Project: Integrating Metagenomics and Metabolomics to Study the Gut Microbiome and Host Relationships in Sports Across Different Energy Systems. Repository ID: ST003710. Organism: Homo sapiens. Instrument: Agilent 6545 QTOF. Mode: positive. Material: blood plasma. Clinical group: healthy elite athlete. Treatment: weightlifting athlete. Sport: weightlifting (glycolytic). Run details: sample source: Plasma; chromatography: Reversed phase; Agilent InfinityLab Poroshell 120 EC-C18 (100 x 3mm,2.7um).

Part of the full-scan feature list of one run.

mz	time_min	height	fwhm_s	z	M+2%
383.204	13.40	2.0e3	46	-	-
123.117	13.40	1.7e3	19	-	-
754.570	13.40	1.5e3	8	-	-
592.470	13.40	1.4e3	44	-	-
899.493	13.40	1.3e3	10	-	-
376.319	13.42	3.8e3	4	-	-
529.352	13.42	2.5e3	4	1	-
806.616	13.42	1.9e3	5	-	-
468.442	13.43	4.5e3	9	1	-
776.572	13.43	1.9e3	15	-	-
502.330	13.43	1.5e3	35	-	-
489.357	13.43	1.3e3	7	-	-
429.334	13.43	1.3e3	7	-	-
746.571	13.45	2.1e3	15	-	-
74.938	13.45	1.3e3	39	-	-
600.402	13.47	1.7e3	4	-	-
132.102	13.47	1.4e3	23	-	-
219.175	13.48	3.6e3	5	-	-
583.325	13.48	3.5e3	7	1	-
261.222	13.48	1.8e3	4	-	-
769.557	13.48	1.2e3	13	-	-
503.335	13.50	4.9e3	5	1	-
311.201	13.50	2.7e3	5	-	-
279.093	13.50	2.2e3	13	-	-
177.127	13.50	1.5e3	6	-	-
924.484	13.50	1.3e3	23	-	-
572.370	13.52	3.6e3	6	1	-
688.522	13.52	3.5e3	6	1	-
97.101	13.52	2.8e3	7	-	-
149.096	13.52	2.8e3	6	-	-
157.123	13.52	2.8e3	5	-	-
97.065	13.52	2.5e3	10	-	-
245.175	13.52	2.2e3	3	-	-
463.341	13.52	2.2e3	46	-	-
281.051	13.52	2.1e3	4	-	-
167.107	13.53	2.8e3	6	-	-
203.128	13.53	1.9e3	4	-	-
818.550	13.53	1.6e3	5	-	-
287.222	13.53	1.5e3	5	-	-
131.086	13.53	1.4e3	12	-	-
101.060	13.53	1.3e3	19	-	-
754.583	13.53	1.3e3	6	-	-
105.033	13.55	2.1e3	47	-	-
406.330	13.55	2.0e3	45	-	-
736.521	13.55	1.8e3	26	-	-
386.382	13.55	1.8e3	37	-	-
865.526	13.55	1.3e3	24	-	-
823.544	13.55	1.2e3	15	-	-
505.351	13.57	7.2e3	5	-	-
644.496	13.57	4.6e3	5	1	-
228.233	13.57	3.8e3	5	-	-
223.169	13.57	3.6e3	4	-	-
507.367	13.57	3.6e3	5	-	-
282.280	13.57	3.2e3	6	-	-
692.495	13.57	1.8e3	11	1	-
521.325	13.57	1.4e3	4	-	-
450.319	13.58	2.5e3	7	-	-
163.075	13.58	2.3e3	99	-	-
310.207	13.60	2.3e3	10	-	-
55.055	13.60	2.3e3	9	-	-
648.468	13.60	1.9e3	24	-	-
745.556	13.60	1.3e3	21	-	-
600.470	13.61	5.3e3	6	1	-
199.170	13.61	5.2e3	6	-	-
274.181	13.61	2.0e3	5	-	-
102.955	13.61	1.6e3	35	-	-
221.154	13.61	1.3e3	7	-	-
344.316	13.63	2.6e3	4	-	-
602.431	13.63	1.8e3	4	-	-
355.070	13.63	1.2e3	4	-	-
557.446	13.65	3.1e3	5	-	-
604.442	13.65	2.0e3	12	-	-
230.248	13.65	1.4e3	22	-	-
556.443	13.66	5.2e3	6	-	-
574.266	13.66	2.7e3	14	-	-
579.221	13.66	1.7e3	15	-	-
493.388	13.66	1.6e3	6	-	-
628.466	13.66	1.4e3	12	-	-
531.366	13.68	2.5e3	9	-	-
580.415	13.68	2.4e3	12	2	-
195.122	13.68	1.8e3	24	-	-
512.415	13.70	5.8e3	7	1	-
532.374	13.70	3.3e3	6	1	-
530.359	13.70	3.2e3	5	-	-
754.578	13.70	2.2e3	7	-	-
59.931	13.70	2.1e3	87	-	-
886.503	13.70	2.0e3	35	-	-
560.415	13.70	1.9e3	12	-	-
834.646	13.70	1.6e3	14	-	-
561.414	13.71	5.6e3	4	-	-
770.571	13.71	3.1e3	13	-	-
781.615	13.71	2.0e3	46	-	-
479.334	13.71	2.0e3	83	-	-
111.008	13.71	1.6e3	9	-	-
468.391	13.73	6.8e3	6	-	-
425.215	13.73	5.1e3	4	-	-
129.019	13.73	4.3e3	8	-	-
558.403	13.73	4.1e3	8	2	-
399.326	13.73	3.9e3	4	-	-
139.002	13.73	2.1e3	10	-	-
451.364	13.73	2.0e3	7	-	-
361.223	13.73	1.8e3	4	-	-
123.117	13.73	1.5e3	21	-	-
81.071	13.73	1.5e3	9	-	-
481.351	13.75	6.1e3	6	-	-
116.972	13.75	3.8e3	122	-	-
536.391	13.75	3.7e3	9	2	-
281.248	13.75	3.2e3	6	-	-
185.080	13.75	3.0e3	8	-	-
568.458	13.75	2.6e3	4	-	-
339.272	13.75	2.3e3	24	-	-
380.317	13.75	1.7e3	8	-	-
429.319	13.75	1.3e3	19	-	-
325.180	13.76	7.5e3	5	-	-
376.319	13.76	6.9e3	7	1	-
424.364	13.76	4.6e3	6	1	-
407.336	13.76	4.5e3	6	-	-
319.300	13.76	3.8e3	7	-	-
479.371	13.76	3.7e3	3	-	-
535.399	13.76	1.5e3	14	-	-
341.267	13.76	1.5e3	8	-	-
363.311	13.78	8.5e3	5	1	-
538.388	13.78	4.8e3	8	1	-
319.285	13.78	4.2e3	5	1	-
380.338	13.78	2.6e3	6	-	-
297.242	13.78	2.3e3	14	-	-
151.096	13.78	1.9e3	10	-	-
177.128	13.78	1.9e3	15	-	-
372.254	13.78	1.7e3	9	-	-
816.641	13.78	1.6e3	28	-	-
702.537	13.78	1.3e3	9	-	-
386.233	13.80	4.7e3	5	-	-
107.049	13.80	3.7e3	12	-	-
391.189	13.80	2.3e3	4	-	-
338.362	13.80	2.1e3	8	-	-
577.409	13.80	1.8e3	8	-	-
421.332	13.80	1.3e3	10	-	-
847.546	13.80	1.3e3	33	-	-
445.331	13.81	2.0e3	11	-	-
98.972	13.81	1.9e3	121	-	-
848.552	13.81	1.3e3	24	-	-
826.557	13.81	1.2e3	15	-	-
514.377	13.83	2.5e3	12	2	-
96.938	13.83	1.5e3	51	-	-
858.494	13.83	1.4e3	45	-	-
825.558	13.83	1.3e3	34	-	-
492.363	13.85	2.4e3	4	-	-
718.561	13.85	2.2e3	7	-	-
794.526	13.85	1.7e3	12	-	-
785.713	13.85	1.5e3	7	-	-
755.575	13.85	1.4e3	12	-	-
456.406	13.86	8.9e3	4	-	-
281.248	13.86	4.6e3	5	-	-
388.395	13.86	3.4e3	6	-	-
734.612	13.86	1.8e3	17	-	-
614.485	13.86	1.5e3	28	-	-
658.511	13.86	1.4e3	11	-	-
312.363	13.86	1.4e3	5	-	-
465.357	13.88	5.4e3	12	1	-
389.398	13.88	2.0e3	5	-	-
921.456	13.88	1.7e3	44	-	-
277.217	13.88	1.7e3	39	-	-
485.354	13.88	1.6e3	30	-	-
720.557	13.88	1.6e3	5	-	-
503.316	13.88	1.5e3	7	-	-
389.343	13.88	1.4e3	4	-	-
725.558	13.88	1.2e3	11	-	-
300.290	13.90	7.1e3	4	-	-
507.367	13.90	6.8e3	11	-	-
507.272	13.90	4.8e3	5	-	-
133.102	13.90	4.4e3	5	-	-
523.247	13.90	4.1e3	5	-	-
796.528	13.90	3.4e3	27	-	-
505.350	13.90	3.2e3	14	-	-
189.112	13.90	2.7e3	4	-	-
346.009	13.90	1.6e3	51	-	-
896.452	13.90	1.6e3	44	-	-
798.564	13.90	1.2e3	7	-	-
628.375	13.90	1.2e3	23	-	-
880.479	13.91	5.2e3	38	1	-
467.373	13.91	2.6e3	7	-	-
485.324	13.91	2.5e3	10	-	-
485.383	13.91	2.3e3	13	1	-
907.496	13.91	1.6e3	43	-	-
795.571	13.91	1.5e3	6	-	-
576.403	13.91	1.3e3	9	-	-
101.060	13.91	1.3e3	8	-	-
288.254	13.91	1.3e3	7	-	-
470.352	13.91	1.3e3	4	-	-
447.347	13.93	4.5e3	21	1	-
797.588	13.93	2.3e3	33	-	-
483.369	13.93	1.9e3	6	-	-
750.500	13.93	1.9e3	9	-	-
74.938	13.93	1.6e3	28	-	-
102.955	13.93	1.4e3	23	-	-
817.593	13.93	1.4e3	22	-	-
122.054	13.93	1.4e3	12	-	-
521.421	13.94	3.0e3	4	-	-
273.185	13.94	2.2e3	11	-	-
864.490	13.94	1.7e3	14	-	-
